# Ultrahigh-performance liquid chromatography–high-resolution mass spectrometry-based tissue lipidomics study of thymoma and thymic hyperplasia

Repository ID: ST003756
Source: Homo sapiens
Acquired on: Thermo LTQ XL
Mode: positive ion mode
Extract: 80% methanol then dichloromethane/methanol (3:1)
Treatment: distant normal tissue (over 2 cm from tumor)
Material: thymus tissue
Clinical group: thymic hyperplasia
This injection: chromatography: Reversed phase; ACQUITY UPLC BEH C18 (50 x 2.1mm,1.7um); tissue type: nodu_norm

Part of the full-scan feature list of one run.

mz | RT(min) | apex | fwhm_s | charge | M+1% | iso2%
966.249 | 15.56 | 4.9e3 | 11 | - | - | -
384.307 | 15.56 | 4.5e3 | 18 | - | - | -
151.061 | 15.58 | 1.6e4 | 16 | - | - | -
384.373 | 15.58 | 8.2e3 | 15 | - | - | -
960.821 | 15.58 | 7.4e3 | 29 | - | - | -
384.313 | 15.58 | 6.1e3 | 17 | - | - | -
910.698 | 15.58 | 5.5e3 | 10 | - | - | -
384.388 | 15.58 | 5.3e3 | 34 | - | - | -
920.735 | 15.58 | 5.2e3 | 20 | - | - | -
868.706 | 15.58 | 5.0e3 | 34 | - | - | -
174.113 | 15.58 | 3.7e3 | 42 | - | - | -
365.070 | 15.58 | 3.6e3 | 7 | - | - | -
863.751 | 15.59 | 1.6e4 | 28 | - | - | -
100.075 | 15.59 | 8.4e3 | 19 | - | - | -
724.645 | 15.59 | 5.1e3 | 17 | - | - | -
630.752 | 15.59 | 4.8e3 | 13 | - | - | -
158.964 | 15.59 | 4.4e3 | 38 | - | - | -
328.285 | 15.59 | 4.2e3 | 29 | - | - | -
750.659 | 15.59 | 3.9e3 | 16 | - | - | -
171.992 | 15.59 | 3.3e3 | 9 | - | - | -
935.809 | 15.61 | 1.0e4 | 39 | 1 | 52 | -
883.679 | 15.61 | 4.8e3 | 11 | - | - | -
867.703 | 15.63 | 9.9e3 | 21 | - | - | -
331.340 | 15.63 | 4.7e3 | 36 | - | - | -
387.357 | 15.63 | 4.2e3 | 9 | - | - | -
883.700 | 15.63 | 3.7e3 | 11 | - | - | -
384.339 | 15.64 | 2.4e4 | 9 | 1 | 39 | -
892.737 | 15.64 | 1.6e4 | 22 | - | - | -
384.371 | 15.64 | 1.3e4 | 43 | - | - | -
413.265 | 15.64 | 9.8e3 | 56 | - | - | -
664.659 | 15.64 | 6.7e3 | 11 | - | - | -
406.344 | 15.64 | 5.3e3 | 12 | - | - | -
943.813 | 15.64 | 5.0e3 | 40 | - | - | -
151.096 | 15.64 | 4.3e3 | 29 | - | - | -
573.445 | 15.64 | 4.0e3 | 15 | - | - | -
384.326 | 15.66 | 1.1e4 | 14 | - | - | -
385.363 | 15.66 | 6.5e3 | 20 | - | - | -
953.720 | 15.66 | 4.1e3 | 14 | - | - | -
429.341 | 15.66 | 3.3e3 | 7 | - | - | -
385.359 | 15.67 | 8.1e3 | 34 | - | - | -
128.070 | 15.67 | 5.9e3 | 38 | - | - | -
256.176 | 15.67 | 4.9e3 | 38 | - | - | -
473.394 | 15.67 | 4.6e3 | 23 | - | - | -
920.816 | 15.67 | 4.5e3 | 13 | - | - | -
296.259 | 15.67 | 4.4e3 | 48 | - | - | -
180.081 | 15.67 | 3.4e3 | 21 | - | - | -
920.310 | 15.69 | 3.5e4 | 17 | 1 | 70 | 59
429.417 | 15.69 | 1.1e4 | 58 | - | - | -
791.673 | 15.69 | 4.8e3 | 6 | - | - | -
426.320 | 15.69 | 4.5e3 | 24 | - | - | -
1047.795 | 15.69 | 3.8e3 | 11 | - | - | -
738.659 | 15.71 | 2.2e4 | 15 | 1 | 43 | -
251.144 | 15.71 | 1.2e4 | 11 | - | - | -
200.001 | 15.71 | 1.1e4 | 22 | - | - | -
1054.295 | 15.71 | 9.6e3 | 13 | - | - | -
239.147 | 15.71 | 6.3e3 | 26 | - | - | -
938.748 | 15.71 | 6.2e3 | 39 | - | - | -
961.823 | 15.71 | 5.1e3 | 38 | 1 | 68 | -
913.745 | 15.71 | 4.8e3 | 13 | - | - | -
437.344 | 15.71 | 4.7e3 | 74 | - | - | -
664.535 | 15.71 | 4.6e3 | 9 | - | - | -
171.067 | 15.71 | 4.3e3 | 8 | - | - | -
232.050 | 15.71 | 3.3e3 | 19 | - | - | -
712.644 | 15.72 | 2.2e4 | 21 | 1 | 61 | -
1055.296 | 15.72 | 1.2e4 | 13 | 1 | 75 | 60
812.653 | 15.72 | 4.8e3 | 7 | - | - | -
294.982 | 15.72 | 3.7e3 | 17 | - | - | -
616.412 | 15.72 | 3.6e3 | 15 | - | - | -
826.547 | 15.72 | 3.4e3 | 13 | - | - | -
769.629 | 15.74 | 7.2e3 | 6 | 1 | 47 | -
383.335 | 15.74 | 7.1e3 | 23 | - | - | -
699.595 | 15.74 | 4.7e3 | 6 | - | - | -
793.710 | 15.74 | 3.8e3 | 9 | - | - | -
752.639 | 15.74 | 3.6e3 | 7 | - | - | -
129.102 | 15.74 | 3.5e3 | 24 | - | - | -
764.675 | 15.75 | 4.6e4 | 11 | 1 | 46 | 9
916.795 | 15.75 | 4.5e4 | 37 | - | - | -
486.469 | 15.75 | 7.4e3 | 63 | - | - | -
769.638 | 15.75 | 6.1e3 | 12 | 1 | 56 | -
406.318 | 15.75 | 5.6e3 | 14 | - | - | -
401.373 | 15.75 | 4.0e3 | 14 | - | - | -
250.178 | 15.75 | 3.5e3 | 23 | - | - | -
908.791 | 15.77 | 1.0e4 | 29 | - | - | -
866.721 | 15.77 | 8.2e3 | 24 | 1 | 88 | -
922.752 | 15.77 | 7.8e3 | 30 | - | - | -
229.199 | 15.77 | 5.4e3 | 31 | - | - | -
785.604 | 15.77 | 4.9e3 | 12 | - | - | -
161.107 | 15.77 | 4.6e3 | 49 | - | - | -
743.614 | 15.77 | 4.3e3 | 11 | - | - | -
924.318 | 15.77 | 4.0e3 | 10 | - | - | -
670.634 | 15.77 | 3.7e3 | 25 | - | - | -
100.112 | 15.77 | 3.4e3 | 16 | - | - | -
435.327 | 15.77 | 3.4e3 | 29 | - | - | -
120.044 | 15.79 | 2.6e4 | 77 | - | - | -
338.334 | 15.79 | 9.6e3 | 18 | - | - | -
135.003 | 15.79 | 9.5e3 | 8 | - | - | -
851.753 | 15.79 | 3.3e3 | 8 | - | - | -
844.733 | 15.80 | 1.3e4 | 12 | 1 | 85 | -
837.635 | 15.80 | 8.2e3 | 11 | - | - | -
718.815 | 15.80 | 5.9e3 | 6 | - | - | -
384.382 | 15.80 | 5.2e3 | 14 | - | - | -
717.599 | 15.80 | 4.6e3 | 12 | - | - | -
406.343 | 15.80 | 3.9e3 | 10 | - | - | -
115.086 | 15.80 | 3.8e3 | 10 | - | - | -
917.798 | 15.82 | 2.8e4 | 35 | - | - | -
897.751 | 15.82 | 1.6e4 | 10 | - | - | -
818.724 | 15.82 | 8.9e3 | 11 | 1 | 63 | -
111.091 | 15.82 | 7.6e3 | 15 | - | - | -
923.768 | 15.82 | 6.4e3 | 20 | - | - | -
220.039 | 15.82 | 3.7e3 | 17 | - | - | -
909.804 | 15.82 | 3.5e3 | 13 | - | - | -
790.690 | 15.83 | 4.2e4 | 13 | 1 | 40 | -
384.364 | 15.83 | 1.2e4 | 15 | - | - | -
821.662 | 15.83 | 1.2e4 | 9 | 1 | 65 | -
885.695 | 15.83 | 6.6e3 | 9 | - | - | -
616.076 | 15.83 | 5.7e3 | 51 | - | - | -
872.740 | 15.83 | 5.3e3 | 11 | - | - | -
678.675 | 15.83 | 4.6e3 | 12 | - | - | -
938.730 | 15.83 | 4.2e3 | 5 | - | - | -
111.055 | 15.83 | 3.6e3 | 28 | - | - | -
919.756 | 15.85 | 1.5e4 | 15 | - | - | -
869.720 | 15.85 | 1.3e4 | 11 | 1 | 52 | -
921.752 | 15.85 | 1.2e4 | 36 | - | - | -
301.141 | 15.85 | 5.5e3 | 23 | - | - | -
838.639 | 15.85 | 4.7e3 | 7 | - | - | -
174.055 | 15.85 | 4.6e3 | 36 | - | - | -
158.118 | 15.85 | 4.3e3 | 31 | - | - | -
811.619 | 15.85 | 3.8e3 | 12 | 1 | 56 | -
896.737 | 15.87 | 2.0e4 | 12 | - | - | -
867.783 | 15.87 | 7.1e3 | 19 | - | - | -
137.107 | 15.87 | 4.1e3 | 44 | - | - | -
338.321 | 15.87 | 4.0e3 | 38 | - | - | -
895.815 | 15.87 | 3.3e3 | 6 | - | - | -
918.811 | 15.88 | 4.5e4 | 40 | 1 | 59 | -
189.097 | 15.88 | 2.3e4 | 74 | - | - | -
911.709 | 15.88 | 1.4e4 | 24 | 1 | 69 | -
795.645 | 15.88 | 7.3e3 | 12 | - | - | -
840.706 | 15.88 | 6.4e3 | 22 | - | - | -
937.724 | 15.88 | 6.3e3 | 13 | - | - | -
160.097 | 15.88 | 3.7e3 | 8 | - | - | -
897.693 | 15.88 | 3.6e3 | 19 | - | - | -
280.097 | 15.88 | 3.6e3 | 10 | - | - | -
944.826 | 15.90 | 1.1e4 | 33 | 1 | 79 | -
847.676 | 15.90 | 8.5e3 | 12 | 1 | 71 | -
769.692 | 15.90 | 7.0e3 | 52 | - | - | -
429.457 | 15.90 | 6.8e3 | 14 | - | - | -
726.659 | 15.90 | 6.4e3 | 22 | - | - | -
850.750 | 15.90 | 4.6e3 | 33 | - | - | -
384.392 | 15.90 | 4.4e3 | 23 | - | - | -
948.785 | 15.90 | 4.4e3 | 8 | - | - | -
573.445 | 15.90 | 4.3e3 | 12 | - | - | -
172.153 | 15.90 | 4.0e3 | 40 | - | - | -
434.359 | 15.90 | 3.6e3 | 20 | - | - | -
794.687 | 15.90 | 3.4e3 | 6 | - | - | -
134.987 | 15.90 | 3.3e3 | 17 | - | - | -
312.362 | 15.90 | 3.3e3 | 14 | - | - | -
696.686 | 15.90 | 3.3e3 | 10 | - | - | -
864.764 | 15.91 | 4.0e4 | 27 | 1 | 58 | 11
384.336 | 15.91 | 2.4e4 | 28 | - | - | -
863.651 | 15.91 | 6.5e3 | 13 | 1 | 60 | -
197.027 | 15.91 | 5.5e3 | 65 | - | - | -
880.750 | 15.91 | 5.4e3 | 11 | - | - | -
792.695 | 15.91 | 4.7e3 | 5 | - | - | -
618.423 | 15.91 | 4.0e3 | 4 | - | - | -
178.159 | 15.91 | 3.3e3 | 8 | - | - | -
894.797 | 15.93 | 7.3e3 | 20 | - | - | -
630.417 | 15.93 | 6.4e3 | 12 | 3 | 76 | -
160.181 | 15.93 | 5.9e3 | 37 | - | - | -
384.309 | 15.93 | 5.4e3 | 43 | - | - | -
601.402 | 15.93 | 4.7e3 | 15 | - | - | -
1047.797 | 15.93 | 3.6e3 | 8 | - | - | -
899.709 | 15.95 | 3.5e4 | 10 | 1 | 54 | 22
885.672 | 15.95 | 2.8e4 | 14 | 1 | 65 | 24
915.682 | 15.95 | 2.7e4 | 12 | 1 | 61 | -
923.787 | 15.95 | 2.3e4 | 8 | 1 | 28 | -
752.674 | 15.95 | 1.7e4 | 17 | - | - | -
890.670 | 15.95 | 8.3e3 | 9 | - | - | -
864.697 | 15.95 | 6.6e3 | 10 | - | - | -
172.097 | 15.95 | 5.5e3 | 19 | - | - | -
886.748 | 15.95 | 4.8e3 | 12 | - | - | -
994.328 | 15.96 | 3.1e4 | 11 | 1 | 94 | 75
944.769 | 15.96 | 2.7e4 | 9 | 1 | 64 | -
334.112 | 15.96 | 5.4e3 | 21 | - | - | -
444.423 | 15.96 | 5.1e3 | 33 | - | - | -
838.752 | 15.96 | 3.9e3 | 11 | 1 | 62 | -
776.748 | 15.96 | 3.8e3 | 6 | - | - | -
848.559 | 15.96 | 3.8e3 | 12 | - | - | -
918.754 | 15.98 | 2.0e4 | 16 | - | - | -
901.645 | 15.98 | 1.2e4 | 17 | 1 | 69 | -
779.694 | 15.98 | 9.6e3 | 18 | - | - | -
889.668 | 15.98 | 8.8e3 | 16 | - | - | -
856.724 | 15.98 | 3.4e3 | 17 | - | - | -
965.699 | 15.98 | 3.4e3 | 12 | - | - | -
1129.315 | 15.99 | 1.3e4 | 12 | 1 | 109 | 74
802.763 | 15.99 | 8.6e3 | 9 | 1 | 60 | -
339.334 | 15.99 | 5.7e3 | 22 | - | - | -
871.072 | 15.99 | 4.4e3 | 40 | - | - | -
949.786 | 15.99 | 3.3e3 | 11 | - | - | -
873.693 | 16.01 | 1.4e4 | 15 | 1 | 55 | -
385.341 | 16.01 | 8.5e3 | 6 | - | - | -
924.766 | 16.01 | 5.7e3 | 29 | - | - | -
117.102 | 16.01 | 5.2e3 | 58 | - | - | -
912.769 | 16.01 | 4.2e3 | 6 | - | - | -
198.052 | 16.01 | 3.6e3 | 12 | - | - | -
429.386 | 16.01 | 3.4e3 | 15 | - | - | -
188.128 | 16.01 | 3.3e3 | 12 | - | - | -
999.321 | 16.01 | 3.3e3 | 6 | - | - | -
778.690 | 16.03 | 1.7e4 | 19 | - | - | -
429.396 | 16.03 | 1.2e4 | 7 | - | - | -
805.710 | 16.03 | 5.5e3 | 20 | - | - | -
932.808 | 16.03 | 5.0e3 | 11 | - | - | -
204.123 | 16.03 | 5.0e3 | 38 | - | - | -
136.061 | 16.03 | 5.0e3 | 42 | - | - | -
779.706 | 16.03 | 4.8e3 | 6 | - | - | -
616.077 | 16.03 | 3.3e3 | 10 | - | - | -
870.741 | 16.04 | 1.4e4 | 12 | - | - | -
856.739 | 16.04 | 5.3e3 | 19 | - | - | -
105.069 | 16.04 | 3.7e3 | 9 | - | - | -
1128.314 | 16.06 | 1.4e4 | 12 | - | - | -
124.039 | 16.06 | 8.3e3 | 44 | - | - | -
231.116 | 16.06 | 8.3e3 | 72 | - | - | -
791.675 | 16.06 | 6.4e3 | 33 | - | - | -
406.316 | 16.06 | 3.4e3 | 6 | - | - | -
408.335 | 16.07 | 1.0e4 | 22 | - | - | -
771.647 | 16.07 | 7.4e3 | 13 | 1 | 73 | -
753.679 | 16.07 | 6.6e3 | 27 | - | - | -
186.149 | 16.07 | 5.0e3 | 28 | - | - | -
863.690 | 16.07 | 4.7e3 | 15 | - | - | -
429.442 | 16.07 | 4.5e3 | 7 | - | - | -
890.683 | 16.07 | 4.5e3 | 7 | - | - | -
180.081 | 16.07 | 3.9e3 | 7 | - | - | -
740.675 | 16.09 | 3.4e4 | 17 | - | - | -
925.723 | 16.09 | 1.7e4 | 10 | - | - | -
180.102 | 16.09 | 7.3e3 | 35 | - | - | -
176.107 | 16.09 | 6.1e3 | 36 | - | - | -
787.619 | 16.09 | 5.6e3 | 11 | - | - | -
384.338 | 16.11 | 2.7e4 | 12 | 1 | 28 | -
813.636 | 16.11 | 1.6e4 | 6 | 1 | 48 | -
950.808 | 16.11 | 6.4e3 | 6 | - | - | -
895.815 | 16.11 | 5.9e3 | 26 | - | - | -
1181.002 | 16.11 | 5.8e3 | 5 | - | - | -
151.035 | 16.11 | 5.3e3 | 37 | - | - | -
745.630 | 16.11 | 4.6e3 | 9 | - | - | -
387.357 | 16.11 | 4.4e3 | 21 | - | - | -
114.055 | 16.11 | 4.3e3 | 21 | - | - | -
572.448 | 16.11 | 3.9e3 | 6 | - | - | -
328.285 | 16.11 | 3.9e3 | 9 | - | - | -
847.755 | 16.12 | 2.5e4 | 8 | 1 | 29 | -
839.651 | 16.12 | 2.1e4 | 9 | 1 | 56 | -
942.701 | 16.12 | 8.6e3 | 20 | - | - | -
384.316 | 16.12 | 6.5e3 | 10 | - | - | -
384.381 | 16.12 | 5.9e3 | 17 | - | - | -
970.784 | 16.12 | 4.5e3 | 12 | - | - | -
280.264 | 16.12 | 4.3e3 | 33 | - | - | -
174.055 | 16.12 | 4.2e3 | 12 | - | - | -
357.319 | 16.12 | 3.9e3 | 10 | - | - | -
823.678 | 16.14 | 4.1e4 | 9 | 1 | 45 | 12
797.661 | 16.14 | 2.4e4 | 7 | 1 | 57 | -
741.678 | 16.14 | 1.3e4 | 20 | - | - | -
804.706 | 16.14 | 1.2e4 | 20 | - | - | -
200.004 | 16.14 | 1.2e4 | 9 | - | - | -
923.761 | 16.14 | 7.1e3 | 21 | - | - | -
894.822 | 16.14 | 6.1e3 | 8 | - | - | -
870.568 | 16.14 | 5.9e3 | 26 | - | - | -
645.093 | 16.14 | 5.8e3 | 8 | - | - | -
939.740 | 16.14 | 4.9e3 | 19 | - | - | -
172.152 | 16.14 | 3.8e3 | 25 | - | - | -
444.423 | 16.14 | 3.7e3 | 22 | - | - | -
200.001 | 16.15 | 1.2e4 | 22 | - | - | -
384.371 | 16.15 | 1.1e4 | 38 | - | - | -
158.081 | 16.15 | 1.0e4 | 7 | - | - | -
922.833 | 16.15 | 6.3e3 | 12 | - | - | -
238.095 | 16.15 | 5.2e3 | 40 | - | - | -
836.736 | 16.15 | 5.1e3 | 11 | - | - | -
601.402 | 16.15 | 4.8e3 | 9 | - | - | -
631.087 | 16.15 | 3.7e3 | 9 | - | - | -
865.667 | 16.17 | 4.3e4 | 9 | 1 | 64 | 23
330.264 | 16.17 | 5.3e3 | 11 | - | - | -
121.125 | 16.17 | 5.3e3 | 10 | - | - | -
792.687 | 16.17 | 4.8e3 | 7 | - | - | -
878.781 | 16.17 | 4.7e3 | 25 | - | - | -
618.411 | 16.17 | 4.2e3 | 12 | - | - | -
401.374 | 16.17 | 4.2e3 | 26 | - | - | -
384.391 | 16.18 | 4.5e3 | 18 | - | - | -
921.828 | 16.20 | 1.4e4 | 17 | - | - | -
897.730 | 16.20 | 1.0e4 | 13 | - | - | -
898.749 | 16.20 | 9.9e3 | 17 | - | - | -
339.332 | 16.20 | 7.9e3 | 11 | - | - | -
360.362 | 16.20 | 6.8e3 | 55 | - | - | -
430.416 | 16.20 | 6.0e3 | 8 | - | - | -
338.320 | 16.20 | 5.3e3 | 12 | - | - | -
618.421 | 16.20 | 5.2e3 | 12 | - | - | -
864.704 | 16.20 | 4.0e3 | 7 | - | - | -
284.295 | 16.20 | 3.4e3 | 13 | - | - | -
429.456 | 16.22 | 8.8e3 | 8 | - | - | -
966.279 | 16.22 | 6.7e3 | 11 | - | - | -
947.845 | 16.22 | 6.6e3 | 32 | 1 | 81 | -
315.519 | 16.22 | 4.9e3 | 14 | - | - | -
616.411 | 16.22 | 4.3e3 | 7 | - | - | -
229.200 | 16.22 | 4.1e3 | 7 | - | - | -
283.839 | 16.22 | 3.9e3 | 13 | - | - | -
212.149 | 16.22 | 3.7e3 | 8 | - | - | -
1068.346 | 16.23 | 2.1e4 | 10 | 1 | 95 | 104
938.792 | 16.23 | 1.1e4 | 10 | 1 | 56 | 79
224.196 | 16.23 | 6.8e3 | 9 | - | - | -
794.731 | 16.23 | 6.2e3 | 7 | - | - | -
209.154 | 16.23 | 5.5e3 | 59 | - | - | -
894.688 | 16.23 | 5.5e3 | 10 | - | - | -
914.728 | 16.23 | 5.2e3 | 37 | - | - | -
630.417 | 16.23 | 4.7e3 | 17 | 3 | 80 | -
968.717 | 16.23 | 4.5e3 | 9 | - | - | -
792.518 | 16.23 | 4.4e3 | 18 | - | - | -
748.716 | 16.23 | 3.5e3 | 9 | - | - | -
706.707 | 16.23 | 3.5e3 | 9 | - | - | -
897.807 | 16.25 | 1.8e4 | 9 | - | - | -
941.698 | 16.25 | 1.6e4 | 7 | - | - | -
102.757 | 16.25 | 1.1e4 | 6 | - | - | -
380.316 | 16.25 | 9.8e3 | 7 | - | - | -
951.740 | 16.25 | 8.7e3 | 6 | 1 | 85 | -
1041.820 | 16.25 | 6.0e3 | 7 | 1 | 102 | -
915.784 | 16.25 | 5.2e3 | 7 | - | - | -
830.726 | 16.25 | 4.9e3 | 22 | - | - | -
123.091 | 16.25 | 4.5e3 | 11 | - | - | -
790.559 | 16.25 | 4.5e3 | 20 | - | - | -
724.716 | 16.25 | 4.4e3 | 11 | - | - | -
217.692 | 16.25 | 4.3e3 | 11 | - | - | -
473.394 | 16.25 | 4.1e3 | 29 | - | - | -
224.446 | 16.25 | 3.5e3 | 6 | - | - | -
904.793 | 16.25 | 3.4e3 | 23 | - | - | -
754.691 | 16.26 | 1.8e4 | 19 | 1 | 64 | -
866.781 | 16.26 | 1.4e4 | 17 | - | - | -
845.769 | 16.26 | 8.4e3 | 7 | - | - | -
912.774 | 16.26 | 7.7e3 | 12 | - | - | -
874.762 | 16.26 | 5.8e3 | 6 | - | - | -
1067.835 | 16.26 | 5.3e3 | 10 | - | - | -
158.118 | 16.26 | 4.9e3 | 14 | - | - | -
200.001 | 16.28 | 1.3e4 | 16 | - | - | -
972.799 | 16.28 | 1.1e4 | 17 | - | - | -
926.726 | 16.28 | 1.1e4 | 18 | - | - | -
913.725 | 16.28 | 8.6e3 | 23 | - | - | -
144.065 | 16.28 | 8.1e3 | 10 | - | - | -
901.793 | 16.28 | 7.5e3 | 8 | - | - | -
429.461 | 16.28 | 7.4e3 | 6 | - | - | -
799.998 | 16.28 | 7.0e3 | 49 | - | - | -
967.714 | 16.28 | 6.3e3 | 12 | - | - | -
213.005 | 16.28 | 5.9e3 | 24 | - | - | -
601.066 | 16.28 | 4.6e3 | 22 | - | - | -
804.780 | 16.29 | 1.5e4 | 7 | 1 | 42 | -
870.704 | 16.29 | 9.1e3 | 16 | - | - | -
778.763 | 16.29 | 7.9e3 | 6 | - | - | -
837.695 | 16.29 | 4.6e3 | 8 | - | - | -
1000.832 | 16.29 | 3.9e3 | 9 | - | - | -
896.741 | 16.31 | 1.5e4 | 10 | - | - | -
922.814 | 16.31 | 1.5e4 | 10 | - | - | -
870.843 | 16.31 | 5.9e3 | 10 | - | - | -
785.662 | 16.31 | 5.9e3 | 10 | 1 | 63 | -
764.574 | 16.31 | 5.6e3 | 16 | - | - | -
239.148 | 16.31 | 4.3e3 | 10 | - | - | -
393.290 | 16.32 | 6.4e3 | 32 | - | - | -
904.733 | 16.32 | 6.1e3 | 13 | - | - | -
384.315 | 16.32 | 5.7e3 | 9 | - | - | -
848.556 | 16.32 | 4.2e3 | 8 | - | - | -
241.574 | 16.32 | 4.1e3 | 6 | - | - | -
330.264 | 16.34 | 5.0e3 | 8 | - | - | -
172.097 | 16.34 | 4.1e3 | 12 | - | - | -
334.112 | 16.34 | 3.7e3 | 15 | - | - | -
832.739 | 16.36 | 3.5e4 | 21 | 1 | 62 | -
863.709 | 16.36 | 6.3e3 | 7 | - | - | -
973.805 | 16.36 | 5.3e3 | 15 | - | - | -
158.964 | 16.36 | 5.2e3 | 13 | - | - | -
280.264 | 16.36 | 4.0e3 | 13 | - | - | -
194.117 | 16.36 | 3.8e3 | 15 | - | - | -
287.074 | 16.36 | 3.6e3 | 23 | - | - | -
879.685 | 16.36 | 3.6e3 | 6 | - | - | -
212.149 | 16.36 | 3.5e3 | 6 | - | - | -
927.740 | 16.37 | 4.4e4 | 7 | 1 | 61 | 25
485.466 | 16.37 | 2.5e4 | 66 | - | - | -
953.754 | 16.37 | 1.0e4 | 8 | 1 | 71 | -
102.130 | 16.37 | 9.5e3 | 8 | - | - | -
970.732 | 16.37 | 8.3e3 | 6 | - | - | -
969.730 | 16.37 | 7.9e3 | 7 | - | - | -
161.071 | 16.37 | 4.4e3 | 8 | - | - | -
241.582 | 16.37 | 4.3e3 | 6 | - | - | -
480.415 | 16.37 | 4.1e3 | 7 | - | - | -
256.176 | 16.37 | 4.0e3 | 6 | - | - | -
893.589 | 16.37 | 3.9e3 | 8 | - | - | -
174.055 | 16.37 | 3.8e3 | 7 | - | - | -
102.645 | 16.39 | 3.3e4 | 6 | - | - | -
943.712 | 16.39 | 3.2e4 | 8 | 1 | 66 | 25
102.129 | 16.39 | 1.3e4 | 16 | - | - | -
385.363 | 16.39 | 7.5e3 | 18 | - | - | -
811.678 | 16.39 | 6.7e3 | 12 | - | - | -
146.081 | 16.39 | 5.6e3 | 47 | - | - | -
384.375 | 16.39 | 4.4e3 | 5 | - | - | -
815.652 | 16.40 | 1.3e4 | 7 | 1 | 54 | -
250.972 | 16.40 | 9.1e3 | 26 | - | - | -
114.091 | 16.40 | 8.6e3 | 6 | - | - | -
130.050 | 16.40 | 4.1e3 | 8 | - | - | -
151.096 | 16.40 | 3.7e3 | 15 | - | - | -
823.758 | 16.42 | 2.1e4 | 4 | - | - | -
